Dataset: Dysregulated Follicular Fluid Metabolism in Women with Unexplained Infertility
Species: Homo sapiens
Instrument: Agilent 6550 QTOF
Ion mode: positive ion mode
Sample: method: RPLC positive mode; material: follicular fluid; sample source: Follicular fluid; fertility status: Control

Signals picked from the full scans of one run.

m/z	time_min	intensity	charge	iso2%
201.043	6.31	2.1e4	-	-
165.067	6.31	1.7e4	-	-
377.178	6.31	1.4e4	-	-
285.214	6.31	9.3e3	-	-
385.159	6.31	8.8e3	1	-
301.071	6.31	8.2e3	-	-
166.075	6.31	7.9e3	-	-
296.212	6.31	7.3e3	-	-
227.174	6.31	6.3e3	-	-
502.297	6.31	6.0e3	-	-
203.041	6.31	5.2e3	-	-
237.180	6.31	4.9e3	-	-
257.112	6.31	4.2e3	-	-
349.192	6.31	4.2e3	-	-
371.271	6.31	4.0e3	-	-
193.155	6.31	3.6e3	-	-
300.248	6.31	3.5e3	-	-
336.214	6.31	3.4e3	-	-
371.192	6.31	3.3e3	-	-
167.079	6.36	1.7e4	-	-
555.357	6.36	1.6e4	1	-
443.283	6.36	1.6e4	-	-
493.265	6.36	1.4e4	-	-
338.105	6.36	1.3e4	-	-
107.047	6.36	1.2e4	-	-
278.181	6.36	1.2e4	-	-
209.150	6.36	1.1e4	-	-
269.188	6.36	1.0e4	1	-
402.273	6.36	8.7e3	-	-
267.192	6.36	5.1e3	-	-
620.293	6.36	4.6e3	-	-
360.086	6.36	4.6e3	-	-
193.134	6.36	4.1e3	-	-
226.213	6.36	4.0e3	-	-
102.126	6.36	3.4e3	-	-
217.158	6.36	3.1e3	-	-
420.197	6.36	2.8e3	-	-
429.136	6.41	1.9e4	-	-
465.261	6.41	1.3e4	-	-
431.134	6.41	1.2e4	-	-
